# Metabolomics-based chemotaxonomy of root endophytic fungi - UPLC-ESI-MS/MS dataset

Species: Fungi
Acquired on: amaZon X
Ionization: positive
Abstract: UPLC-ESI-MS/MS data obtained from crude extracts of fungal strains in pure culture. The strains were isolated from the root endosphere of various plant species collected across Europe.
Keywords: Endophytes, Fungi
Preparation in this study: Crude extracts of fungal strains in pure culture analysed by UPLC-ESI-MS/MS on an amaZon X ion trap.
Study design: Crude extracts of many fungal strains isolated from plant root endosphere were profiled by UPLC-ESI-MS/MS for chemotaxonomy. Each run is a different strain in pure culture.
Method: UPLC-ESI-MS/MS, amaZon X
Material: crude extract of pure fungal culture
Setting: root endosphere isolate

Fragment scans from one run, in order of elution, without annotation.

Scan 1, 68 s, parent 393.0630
• 148.9734  39
• 173.1468  11
• 183.0668  10
• 196.9985  13
• 211.0486  16
• 225.0345  19
• 231.9593  11
• 241.0710  10
• 249.0425  9
• 251.1031  19
• 253.1875  13
• 267.1342  26
• 268.1428  100
• 269.2089  49
• 270.1245  12
• 278.7656  20
• 279.0349  47
• 297.1107  9
• 309.1367  24
• 310.1271  12
• 313.1038  12
• 322.1153  10
• 329.9309  11
• 334.9032  15
• 335.2151  26
• 372.3818  16
• 373.0414  18
• 373.3181  20
• 374.4412  11
• 375.1074  15
• 375.3946  12
• 375.9203  28
• 376.2060  24
• 377.2606  38
• 380.0146  9
• 391.1236  12

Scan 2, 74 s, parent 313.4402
• 109.1083  100
• 127.0602  48
• 133.1174  58
• 135.1377  28
• 165.1154  31
• 171.0208  40
• 195.9907  63
• 197.0840  48
• 199.0840  46
• 202.9588  63
• 220.7524  67
• 228.0689  59
• 238.1490  34
• 239.8654  40
• 250.1149  52
• 256.9614  30
• 257.3153  33
• 267.1693  37
• 269.9165  54
• 270.7733  29
• 276.0726  26
• 277.0532  83
• 278.9498  70
• 279.1531  52
• 280.0270  68
• 285.0450  30
• 285.9592  26
• 290.9283  28
• 293.8033  35
• 294.1482  77
• 294.9557  34
• 295.1672  71
• 296.0110  58
• 297.0507  63
• 297.2153  32
• 300.8659  78

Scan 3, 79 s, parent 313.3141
• 103.0770  33
• 109.0146  21
• 151.0313  37
• 157.0842  22
• 172.1571  39
• 173.1609  50
• 185.1467  23
• 194.2096  31
• 195.2403  46
• 197.1156  33
• 205.1611  30
• 211.0835  31
• 214.2093  23
• 214.9854  31
• 218.9628  29
• 234.0896  59
• 236.1179  35
• 237.0907  37
• 239.2471  43
• 243.1156  24
• 253.1901  73
• 257.1724  100
• 265.8657  24
• 276.0287  75
• 277.3036  31
• 280.0911  46
• 285.0882  31
• 285.8969  26
• 293.9399  65
• 295.0403  64
• 295.2836  25
• 296.2842  80
• 297.0629  59
• 297.2623  66
• 301.9282  23
• 307.2137  37

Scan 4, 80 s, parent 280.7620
• 109.0574  5
• 122.9599  5
• 135.0368  11
• 145.0530  5
• 151.0657  13
• 159.0739  15
• 161.0836  14
• 162.0448  7
• 163.0744  10
• 167.1350  5
• 176.0775  13
• 177.0826  15
• 178.0049  9
• 178.9781  12
• 187.0458  18
• 188.0234  10
• 189.0498  11
• 190.9892  5
• 202.0646  14
• 202.9679  7
• 204.0731  12
• 205.0523  20
• 205.1765  6
• 206.9300  6
• 208.0500  100
• 209.0946  21
• 220.0627  15
• 229.9736  6
• 231.0018  11
• 233.8937  5
• 245.1559  22
• 249.0997  6
• 250.0058  6
• 260.9960  6
• 261.9617  12
• 263.2407  29

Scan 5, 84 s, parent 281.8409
• 120.9683  9
• 123.1175  14
• 125.0228  12
• 135.1413  17
• 143.0537  8
• 151.1472  19
• 156.1266  10
• 163.0131  13
• 165.1169  16
• 170.1014  9
• 176.2086  7
• 177.0650  37
• 178.0460  15
• 189.0630  11
• 194.9819  14
• 196.9903  9
• 204.8915  9
• 205.1690  9
• 206.0872  7
• 207.1722  13
• 208.0537  71
• 209.0359  18
• 221.0502  9
• 226.0847  8
• 234.0991  10
• 240.0532  7
• 245.0510  15
• 245.9925  13
• 247.1830  77
• 247.3129  7
• 248.0078  8
• 262.0718  23
• 263.2236  44
• 264.1466  35
• 265.2343  100
• 266.0222  8

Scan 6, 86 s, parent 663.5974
• 274.0532  3
• 335.1469  3
• 349.0532  5
• 495.2381  49
• 496.2176  10
• 497.2409  4
• 530.8663  3
• 535.0217  7
• 542.1729  4
• 550.4678  8
• 551.2657  85
• 552.3123  33
• 553.4093  4
• 553.9282  5
• 566.9915  4
• 567.3394  4
• 571.7732  4
• 585.0844  4
• 587.2731  5
• 594.3361  4
• 599.9344  6
• 607.2892  100
• 607.4828  7
• 608.3311  24
• 615.7396  6
• 615.9980  7
• 617.2101  9
• 617.6700  8
• 618.0240  4
• 627.0016  7
• 634.3773  3
• 634.6494  6
• 637.9599  3
• 644.7726  4
• 645.5944  3
• 647.0087  11

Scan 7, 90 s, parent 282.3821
• 109.0917  6
• 116.0531  5
• 121.1449  7
• 135.0948  7
• 137.0868  11
• 149.0337  6
• 151.0735  18
• 163.0870  11
• 177.1203  23
• 179.8969  5
• 182.1191  12
• 185.1650  11
• 187.0145  6
• 192.0937  5
• 193.2411  12
• 195.0907  5
• 199.0694  12
• 205.1942  9
• 208.9904  11
• 210.0833  12
• 213.1158  5
• 215.0680  9
• 226.0842  5
• 235.0250  16
• 241.8031  14
• 245.1659  17
• 246.0784  11
• 247.2313  74
• 248.1340  9
• 249.0112  10
• 253.0487  6
• 260.9303  12
• 263.2094  18
• 264.0559  9
• 265.2035  100
• 266.1833  8

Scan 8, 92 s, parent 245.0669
• 120.0178  28
• 121.0199  8
• 122.0217  8
• 132.8992  27
• 134.9957  75
• 170.9545  28
• 172.8631  5
• 175.0531  8
• 182.9586  9
• 186.1367  28
• 187.8920  3
• 189.0946  23
• 196.9908  12
• 197.9550  4
• 199.1448  5
• 200.1453  7
• 201.1777  19
• 202.1782  20
• 209.0930  30
• 213.2407  10
• 215.2395  14
• 216.0528  7
• 217.0733  100
• 224.8344  34
• 225.9777  17
• 226.9591  18

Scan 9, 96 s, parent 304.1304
• 107.0530  19
• 120.0753  18
• 123.0376  39
• 162.1467  10
• 162.9280  13
• 178.0218  19
• 184.8969  19
• 197.0845  13
• 202.0546  15
• 202.8654  20
• 212.0480  15
• 217.0220  10
• 225.9969  30
• 227.9592  16
• 230.1101  22
• 231.0350  43
• 237.9866  50
• 238.9202  19
• 244.0769  20
• 256.0845  27
• 259.1180  17
• 273.0037  29
• 274.0381  100
• 274.3156  10
• 275.2087  12
• 275.8568  21
• 277.8656  16
• 280.8354  48
• 281.7485  29
• 284.1261  14
• 284.7141  10
• 285.0828  45
• 286.2656  13
• 287.2106  13
• 289.3343  22
• 294.1158  15

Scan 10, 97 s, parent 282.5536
• 109.1067  22
• 123.0562  9
• 125.0888  19
• 133.0522  13
• 135.1278  38
• 137.0211  11
• 141.9943  12
• 149.1180  13
• 163.1116  21
• 170.8657  9
• 177.1175  12
• 185.1111  13
• 189.0214  11
• 191.1500  18
• 191.9659  14
• 193.0817  8
• 198.1493  8
• 199.1870  16
• 208.1780  8
• 209.0220  16
• 210.0159  9
• 212.1740  8
• 215.0841  12
• 220.9913  11
• 235.0943  10
• 245.1918  10
• 247.2141  100
• 248.2107  14
• 260.2416  8
• 262.9599  15
• 263.1948  27
• 264.0402  83
• 265.1895  82
• 266.1671  13
• 266.3207  11
• 279.0845  12

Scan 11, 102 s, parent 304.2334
• 135.0211  7
• 145.1446  21
• 159.0526  15
• 169.1818  10
• 175.0511  6
• 176.0530  19
• 177.9907  13
• 214.1779  16
• 219.9288  16
• 233.2405  30
• 238.0221  12
• 239.0526  12
• 240.9281  16
• 242.8345  7
• 244.7908  8
• 245.0658  26
• 247.1270  32
• 254.7404  19
• 257.0863  13
• 259.1429  28
• 261.0208  7
• 268.8051  13
• 273.8972  22
• 274.1293  27
• 276.8047  16
• 277.9900  7
• 279.8053  21
• 280.0795  8
• 280.7378  85
• 281.2438  11
• 281.7502  15
• 283.9548  67
• 284.7736  20
• 285.1588  100
• 286.0218  23
• 286.7296  6

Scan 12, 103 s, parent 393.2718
• 149.0547  6
• 177.0219  7
• 183.0438  9
• 210.0125  7
• 211.0971  9
• 213.1167  6
• 215.0243  7
• 223.0529  8
• 225.1049  8
• 235.1719  7
• 237.1458  7
• 251.1461  21
• 253.0534  5
• 256.0843  6
• 261.8654  5
• 265.1259  5
• 267.1274  19
• 267.7505  5
• 268.1048  100
• 269.1660  31
• 277.1779  6
• 286.1157  8
• 335.1135  14
• 335.3924  8
• 368.6611  6
• 371.3401  5
• 372.2568  8
• 374.3232  7
• 374.7997  10
• 375.0649  10
• 376.2703  6
• 377.2450  15
• 378.2614  10
• 378.8350  10
• 379.2431  9
• 381.0229  5

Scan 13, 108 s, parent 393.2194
• 148.9542  9
• 173.1219  9
• 187.0841  5
• 198.9967  7
• 211.0941  5
• 223.0818  6
• 227.1199  5
• 232.8656  5
• 235.0865  10
• 249.0779  16
• 267.0894  5
• 268.1609  100
• 269.1452  38
• 277.1059  7
• 279.0307  8
• 279.9292  12
• 283.1320  8
• 292.1724  9
• 293.1628  7
• 308.0220  5
• 309.1716  9
• 320.1064  5
• 335.2147  13
• 336.2830  6
• 338.7109  6
• 351.9172  7
• 352.1843  5
• 356.7143  10
• 368.3586  8
• 372.1726  6
• 373.1963  13
• 374.9048  13
• 375.2534  8
• 376.2589  32
• 376.9634  8
• 377.2541  12

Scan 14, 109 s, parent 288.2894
• 106.9595  9
• 136.0844  13
• 142.1135  10
• 143.0219  14
• 147.9904  17
• 158.1157  16
• 160.9842  6
• 172.1780  11
• 174.0943  35
• 175.0532  12
• 181.8959  10
• 184.0330  37
• 185.1416  3
• 197.8965  11
• 199.0644  20
• 200.1444  21
• 209.1472  18
• 216.0841  22
• 227.0216  31
• 228.0967  100
• 228.9908  32
• 229.1958  9
• 230.9591  23
• 243.0802  32
• 253.0220  19
• 259.2092  10
• 260.0705  21
• 268.3108  50
• 269.1157  20
• 269.8545  26
• 270.2062  46
• 271.0921  42
• 271.9916  22
• 274.8027  18
• 279.0737  14

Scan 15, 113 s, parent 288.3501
• 109.0741  76
• 121.1131  24
• 138.8969  30
• 140.0207  13
• 145.1467  42
• 148.0046  40
• 158.1452  9
• 173.9896  8
• 177.8944  10
• 183.9587  13
• 184.1547  12
• 188.1469  47
• 199.0833  11
• 200.1470  47
• 201.9585  10
• 209.9591  16
• 211.1469  12
• 212.0536  48
• 215.2400  13
• 218.0846  14
• 227.0724  22
• 227.2494  14
• 228.0020  41
• 231.1796  34
• 240.9282  14
• 243.0975  30
• 246.2309  45
• 258.8029  13
• 258.9945  25
• 259.7624  100
• 263.7747  16
• 268.1469  29
• 269.0556  14
• 269.9001  54
• 270.8999  29
• 271.1395  69

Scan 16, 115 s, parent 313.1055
• 103.0461  44
• 121.0241  38
• 134.1447  26
• 137.0656  40
• 146.1158  32
• 146.8658  32
• 154.0221  27
• 155.9369  30
• 171.9903  28
• 177.1466  32
• 192.0460  66
• 209.0720  94
• 213.0247  30
• 219.2704  31
• 220.8350  24
• 230.0220  47
• 231.2092  27
• 233.1155  27
• 239.0049  84
• 243.0508  82
• 247.0221  59
• 248.1486  40
• 251.0094  48
• 253.0092  100
• 257.0274  55
• 269.0079  51
• 277.0970  24
• 278.9283  28
• 279.9537  82
• 284.1146  42
• 284.7404  29
• 293.0396  37
• 294.1116  33
• 295.0353  74
• 296.9918  69
• 299.9882  29

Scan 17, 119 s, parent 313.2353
• 104.0532  33
• 123.1466  41
• 125.1159  56
• 139.1546  28
• 148.9906  42
• 190.9908  28
• 198.8064  29
• 221.9595  28
• 224.8058  27
• 227.0550  35
• 228.2088  30
• 228.7439  59
• 234.0558  35
• 239.8345  26
• 243.0255  44
• 257.1463  31
• 261.8658  29
• 265.0532  28
• 267.0833  100
• 267.2254  31
• 267.9905  28
• 269.3361  36
• 270.9282  49
• 275.1791  92
• 277.2049  61
• 278.9370  28
• 280.2250  23
• 285.1454  96
• 291.7626  34
• 293.0518  52
• 294.0698  34
• 295.0593  28
• 296.0419  47
• 296.2525  31
• 297.1158  39
• 303.0533  29

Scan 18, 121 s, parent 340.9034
• 125.1158  21
• 148.0803  20
• 159.1467  29
• 177.0943  33
• 185.1470  22
• 186.9276  20
• 189.1797  30
• 191.0217  37
• 193.0952  42
• 196.8654  30
• 199.9904  24
• 217.1781  36
• 226.9285  45
• 251.1497  22
• 258.1780  32
• 262.0847  23
• 262.8043  22
• 263.0294  19
• 265.1475  29
• 275.7404  22
• 282.0966  28
• 283.1100  50
• 293.0516  28
• 294.0349  42
• 295.0176  46
• 295.8881  19
• 304.2828  40
• 309.0853  34
• 311.0508  46
• 319.1661  28
• 321.0290  48
• 321.2169  90
• 322.0315  67
• 323.1947  100
• 325.1132  31
• 326.1776  22

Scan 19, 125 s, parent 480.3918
• 182.1157  10
• 253.7718  13
• 266.9907  12
• 283.1163  12
• 296.0220  8
• 299.9286  8
• 325.1479  15
• 326.1468  14
• 329.0863  14
• 372.0219  13
• 377.8990  15
• 386.8362  9
• 400.8655  11
• 401.2787  18
• 416.1831  20
• 418.2315  12
• 421.0959  21
• 426.2100  9
• 427.3972  10
• 435.0692  12
• 435.3098  11
• 436.3723  10
• 440.4013  13
• 443.2307  19
• 444.1888  85
• 445.2065  19
• 454.3279  14
• 455.7406  9
• 458.8982  9
• 461.0607  36
• 462.2827  100
• 463.2686  55
• 471.9595  11
• 472.6785  13
• 475.7407  13
• 477.2405  11

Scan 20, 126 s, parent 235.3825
• 105.0842  11
• 109.0218  19
• 149.1518  35
• 159.1394  25
• 160.0531  25
• 162.0837  6
• 163.1153  22
• 165.0193  6
• 175.2084  36
• 175.8950  25
• 177.1131  5
• 179.0531  16
• 192.0070  35
• 193.0256  23
• 198.9911  11
• 204.9884  7
• 215.7719  19
• 216.0618  8
• 216.9955  100
• 217.1471  29
• 218.9887  6
• 231.8645  8

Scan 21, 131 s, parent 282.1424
• 111.0940  7
• 121.1002  7
• 125.1453  6
• 135.0644  30
• 149.0027  15
• 155.0529  5
• 176.9003  5
• 177.1546  5
• 179.1156  8
• 191.2382  11
• 193.0722  7
• 199.1779  7
• 204.9034  8
• 208.0160  11
• 220.0394  7
• 221.1095  5
• 225.2604  7
• 233.9703  6
• 241.1476  13
• 245.0905  29
• 247.1645  100
• 247.3128  8
• 247.9478  8
• 248.2058  24
• 249.1392  9
• 251.0530  6
• 253.0903  12
• 259.8661  6
• 263.1331  45
• 263.3005  8
• 264.0754  26
• 265.1774  70
• 265.2856  7
• 265.7108  5
• 266.1587  7
• 277.9858  10

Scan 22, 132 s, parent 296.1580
• 173.0221  5
• 179.0530  12
• 184.8029  5
• 189.1470  7
• 193.0840  10
• 202.9596  4
• 203.9977  8
• 211.1468  11
• 224.9905  5
• 233.0877  11
• 237.2095  10
• 239.1157  7
• 240.9840  9
• 245.8331  6
• 246.0543  27
• 247.1398  11
• 248.0539  12
• 249.0217  5
• 250.0219  10
• 250.9743  46
• 254.8345  6
• 255.1497  5
• 259.1964  12
• 262.9892  14
• 264.0025  93
• 267.8349  12
• 269.1334  5
• 269.8021  7
• 270.7493  6
• 276.0266  10
• 276.9631  21
• 277.1980  5
• 278.0459  100
• 278.9572  17
• 279.1793  35
• 279.9251  8

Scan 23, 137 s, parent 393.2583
• 149.0378  8
• 149.9721  17
• 172.0483  7
• 173.1217  10
• 199.0999  13
• 209.1589  7
• 211.0216  7
• 213.1050  8
• 225.0970  13
• 251.1799  11
• 257.1827  10
• 264.8969  11
• 266.1376  11
• 267.1108  15
• 268.1093  100
• 269.1268  23
• 279.6913  18
• 280.0857  8
• 297.1781  7
• 309.2235  18
• 321.1156  7
• 333.1358  7
• 334.9033  8
• 335.1690  20
• 336.1787  12
• 355.8917  10
• 369.3302  7
• 371.1591  7
• 374.1369  19
• 375.1914  17
• 376.0235  14
• 376.2563  27
• 376.9326  12
• 377.3429  11
• 380.2533  13
• 390.7718  7

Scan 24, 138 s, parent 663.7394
• 303.8666  5
• 369.4290  5
• 459.2405  6
• 495.1991  14
• 496.0831  11
• 496.3280  24
• 496.8670  10
• 497.9753  6
• 518.9151  6
• 541.8351  6
• 551.2391  100
• 551.4460  5
• 551.7753  5
• 552.2115  36
• 553.3136  9
• 553.7717  5
• 583.7771  11
• 603.2515  5
• 607.2974  65
• 608.3169  30
• 614.8135  7
• 619.1361  11
• 624.1476  7
• 624.4029  6
• 626.8365  5
• 628.8521  7
• 631.2092  6
• 632.0328  11
• 643.8777  7
• 644.2631  5
• 644.6700  7
• 645.0143  6
• 645.5710  4
• 646.1254  5
• 646.9905  5
• 649.7420  6

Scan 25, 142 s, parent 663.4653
• 240.0847  5
• 332.1464  6
• 334.1077  8
• 371.3657  5
• 441.0218  6
• 489.9918  5
• 495.2314  27
• 495.3670  5
• 496.3240  22
• 522.9282  5
• 534.7716  5
• 536.1237  8
• 551.2134  83
• 551.4930  5
• 552.2655  18
• 553.2391  10
• 567.1487  5
• 573.7718  6
• 607.3330  100
• 607.7448  5
• 608.2792  22
• 615.4631  6
• 616.2749  14
• 617.9016  8
• 618.1664  5
• 624.8600  5
• 626.7097  5
• 626.9172  5
• 627.1083  9
• 627.7719  5
• 631.6470  6
• 643.9048  5
• 645.5534  8
• 647.3423  6
• 660.7717  5
• 663.4598  9

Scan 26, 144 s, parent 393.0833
• 134.1403  5
• 135.9905  5
• 143.0840  6
• 148.9880  37
• 199.0901  5
• 225.0735  6
• 249.2008  8
• 250.2424  5
• 251.1300  12
• 260.8341  13
• 265.0051  8
• 267.1017  7
• 268.1289  100
• 269.1340  14
• 270.0662  7
• 279.0490  18
• 296.0970  5
• 297.2097  11
• 306.0244  6
• 309.1794  7
• 310.1160  6
• 315.0853  5
• 335.1116  9
• 355.9355  8
• 366.1774  6
• 370.1754  5
• 373.0956  14
• 373.4386  5
• 374.3633  7
• 375.1412  7
• 376.0614  11
• 376.2417  6
• 377.3256  16
• 380.9117  8
• 388.8176  6
• 391.3970  8

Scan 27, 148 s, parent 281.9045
• 117.0838  41
• 131.0724  18
• 133.0360  20
• 135.0974  46
• 144.0334  34
• 145.0891  43
• 149.1131  30
• 159.0202  38
• 160.9820  18
• 163.0836  100
• 173.0659  25
• 177.1071  43
• 178.0159  17
• 179.0222  83
• 186.1880  37
• 187.0154  47
• 189.0781  22
• 191.0388  28
• 193.8788  18
• 195.9629  18
• 201.9940  33
• 204.1114  31
• 205.0695  90
• 206.0403  35
• 208.0650  51
• 209.0938  36
• 214.9172  30
• 216.0538  19
• 220.0452  24
• 247.2251  94
• 247.7742  18
• 249.0047  20
• 250.0026  23
• 263.1827  60
• 264.0505  78
• 265.1562  91

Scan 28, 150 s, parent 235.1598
• 105.0218  19
• 126.0531  13
• 135.0882  78
• 138.8965  14
• 139.1800  6
• 145.0807  4
• 147.1716  25
• 149.1156  23
• 150.0843  21
• 157.0215  15
• 163.0576  16
• 165.0200  7
• 173.1280  35
• 175.0665  15
• 176.1134  10
• 179.0535  79
• 189.0184  58
• 190.9901  21
• 192.0531  54
• 194.9282  23
• 202.9903  12
• 204.1471  22
• 205.1465  14
• 206.1459  6
• 206.9876  34
• 207.1842  14
• 215.0174  100
• 215.2108  13
• 215.9742  30
• 216.9728  86

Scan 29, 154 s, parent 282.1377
• 106.9918  19
• 109.0538  17
• 122.9681  14
• 123.1486  15
• 127.0912  21
• 133.0532  13
• 137.1474  23
• 144.1078  13
• 145.1317  33
• 146.0785  18
• 155.1153  13
• 155.9306  13
• 158.1155  25
• 161.0372  25
• 163.1191  25
• 165.0312  18
• 177.1851  36
• 179.0928  71
• 180.0374  33
• 186.0209  20
• 186.9377  19
• 189.0857  19
• 202.0789  25
• 205.0236  50
• 208.0038  43
• 215.0705  32
• 241.7479  19
• 245.2615  21
• 247.2107  100
• 253.0117  18
• 262.0573  17
• 262.9362  20
• 263.2480  18
• 264.0540  95
• 265.2368  97
• 266.1334  18

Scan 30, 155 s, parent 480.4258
• 219.8280  8
• 254.1153  7
• 292.1156  8
• 321.1782  8
• 328.0779  7
• 332.0810  8
• 338.1873  14
• 341.1155  12
• 354.9728  11
• 369.2094  12
• 378.0841  7
• 389.4303  7
• 394.0843  11
• 398.3931  20
• 402.2115  10
• 408.0470  8
• 410.9593  8
• 415.1781  17
• 418.9629  15
• 419.2009  12
• 422.0332  23
• 423.1788  8
• 433.8288  8
• 435.9283  7
• 443.9345  14
• 444.2364  56
• 445.0834  15
• 445.6781  9
• 446.8972  10
• 461.2874  18
• 461.8396  15
• 462.1956  100
• 462.9057  21
• 463.2128  47
• 463.7987  9
• 464.1829  8

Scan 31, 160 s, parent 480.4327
• 298.7093  5
• 332.1155  10
• 332.9746  13
• 336.1974  13
• 346.0329  9
• 348.8657  9
• 352.9279  6
• 354.7706  12
• 359.8295  13
• 366.1478  10
• 366.9868  8
• 398.2411  10
• 416.7721  9
• 419.8761  9
• 421.9599  14
• 427.3341  11
• 432.2732  9
• 436.0512  21
• 444.1552  50
• 444.3450  14
• 445.1700  18
• 446.3017  10
• 452.0675  15
• 454.5392  10
• 455.7090  6
• 457.2914  5
• 458.5531  6
• 460.6895  8
• 461.2680  13
• 461.7083  5
• 462.2338  100
• 462.8689  6
• 463.1074  32
• 463.2246  5
• 464.2006  21
• 478.1158  10

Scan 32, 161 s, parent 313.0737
• 101.0837  33
• 115.1468  35
• 136.0839  44
• 137.0534  34
• 172.1156  43
• 177.0168  36
• 195.1111  61
• 200.9591  43
• 205.9592  33
• 213.0848  69
• 218.0843  41
• 221.1781  73
• 227.2106  46
• 230.1161  45
• 235.0841  32
• 243.0263  43
• 243.2150  48
• 247.8031  37
• 249.0061  56
• 251.1780  60
• 252.9969  48
• 253.7423  76
• 265.0982  66
• 275.9598  44
• 277.0972  55
• 278.0218  77
• 279.0845  35
• 281.1429  65
• 284.1482  36
• 285.0143  40
• 293.0844  65
• 294.0493  100
• 294.2111  36
• 295.1178  35
• 297.0900  50
• 303.9079  34

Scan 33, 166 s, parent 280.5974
• 131.1077  6
• 135.1069  6
• 137.1154  5
• 141.1620  4
• 145.0069  5
• 148.0764  7
• 158.0634  4
• 159.0211  13
• 160.0260  4
• 161.0981  20
• 162.0851  5
• 163.0638  14
• 164.0582  4
• 169.0410  5
• 174.0746  4
• 176.0616  14
• 177.0538  27
• 178.0292  17
• 179.0343  16
• 186.0836  16
• 187.0818  45
• 188.0261  7
• 192.1469  4
• 202.0239  36
• 203.0157  5
• 204.0423  5
• 205.0615  43
• 206.0805  8
• 208.0607  100
• 209.0356  12
• 220.0155  9
• 229.9997  5
• 234.0743  4
• 248.0030  20
• 249.0590  6
• 262.0253  8

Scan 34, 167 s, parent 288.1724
• 103.9579  11
• 130.1136  14
• 165.0841  15
• 171.1154  27
• 173.0534  13
• 187.1047  39
• 199.2390  11
• 211.2673  25
• 213.9592  33
• 215.8970  55
• 224.8965  51
• 226.0905  13
• 227.1871  94
• 227.9961  17
• 229.2092  24
• 229.9265  10
• 240.9529  14
• 242.0830  11
• 243.2243  100
• 248.0218  50
• 254.8960  11
• 256.9347  61
• 258.2102  20
• 262.2515  18
• 263.8185  30
• 268.0543  34
• 268.9132  66
• 269.1848  40
• 270.0218  15
• 271.0290  53
• 271.2208  24
• 271.9275  11
• 275.0219  39
• 284.8344  21

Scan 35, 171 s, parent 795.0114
• 451.0919  3
• 459.0178  3
• 474.1062  3
• 475.1956  2
• 478.0221  4
• 486.9730  3
• 490.9966  3
• 502.0256  8
• 505.0216  3
• 511.9851  3
• 520.0299  10
• 530.0154  22
• 531.0292  5
• 546.0481  8
• 547.0753  3
• 547.9625  100
• 548.9747  21
• 568.3087  2
• 568.8086  2
• 569.1748  2
• 570.1461  3
• 570.4664  3
• 571.5325  2
• 632.5840  2
• 632.8703  5

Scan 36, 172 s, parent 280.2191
• 131.0813  7
• 133.1359  5
• 135.0927  8
• 141.0763  6
• 145.0804  5
• 149.0762  6
• 151.0735  8
• 159.0989  22
• 160.0846  5
• 161.0527  24
• 163.0797  23
• 164.0611  5
• 169.0304  7
• 174.0631  6
• 175.0355  6
• 176.0646  19
• 177.0375  38
• 178.0813  17
• 179.0533  28
• 186.0908  11
• 187.0607  73
• 188.0257  13
• 191.0674  9
• 192.0411  6
• 202.0865  43
• 204.0569  10
• 205.0953  48
• 206.0842  7
• 208.0571  100
• 209.0245  10
• 220.0683  18
• 221.0304  5
• 231.0237  11
• 248.0174  26
• 249.0036  9
• 262.0991  13

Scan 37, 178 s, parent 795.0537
• 438.0442  2
• 451.0496  2
• 477.0541  2
• 477.9651  4
• 479.0292  3
• 486.9999  4
• 489.9842  2
• 492.0056  2
• 502.0068  9
• 503.0027  2
• 505.0395  3
• 506.0993  3
• 518.9895  3
• 520.0164  8
• 529.9996  21
• 531.0461  7
• 546.0083  8
• 547.0272  6
• 548.0007  100
• 548.9811  23
• 567.5364  2
• 568.2230  2
• 632.7285  4
• 632.9556  2

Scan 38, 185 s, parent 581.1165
• 272.0635  13
• 302.0566  100
• 303.0242  17
• 335.1179  4
• 548.9822  7

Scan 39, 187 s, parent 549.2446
• 410.9999  6
• 413.0421  3
• 420.0335  4
• 437.0988  4
• 438.0581  52
• 439.0338  100
• 440.0525  20
• 441.0651  6
• 451.0263  5
• 452.0681  6
• 461.1075  2
• 474.1236  3
• 474.5507  2
• 474.9501  3
• 476.9923  2
• 478.0773  6
• 479.0240  3
• 487.0078  4
• 488.1109  2
• 489.1001  2
• 492.0220  3
• 502.0245  4
• 503.0706  5
• 505.0748  8
• 506.0267  6
• 507.0700  3
• 512.9840  3
• 514.0186  3
• 520.0242  8
• 521.0258  16
• 521.9924  4
• 523.0261  3
• 530.0258  14
• 531.0059  42
• 532.0131  18
• 532.9783  7

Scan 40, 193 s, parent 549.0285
• 317.9502  9
• 339.2343  6
• 350.0293  6
• 410.0823  4
• 412.9638  4
• 430.0486  5
• 437.0462  4
• 437.9888  56
• 438.9742  100
• 439.1493  10
• 440.0164  32
• 440.9977  13
• 448.4149  4
• 474.1336  4
• 486.7983  5
• 487.9676  4
• 488.5917  5
• 491.0396  6
• 503.0259  7
• 504.9757  8
• 506.1715  7
• 512.9666  8
• 513.9012  4
• 519.9264  10
• 520.1238  4
• 520.8930  17
• 521.0699  12
• 521.9584  6
• 522.7921  6
• 522.9722  4
• 524.3138  4
• 528.5876  4
• 529.9825  10
• 530.9976  42
• 532.0358  21
• 533.0127  10
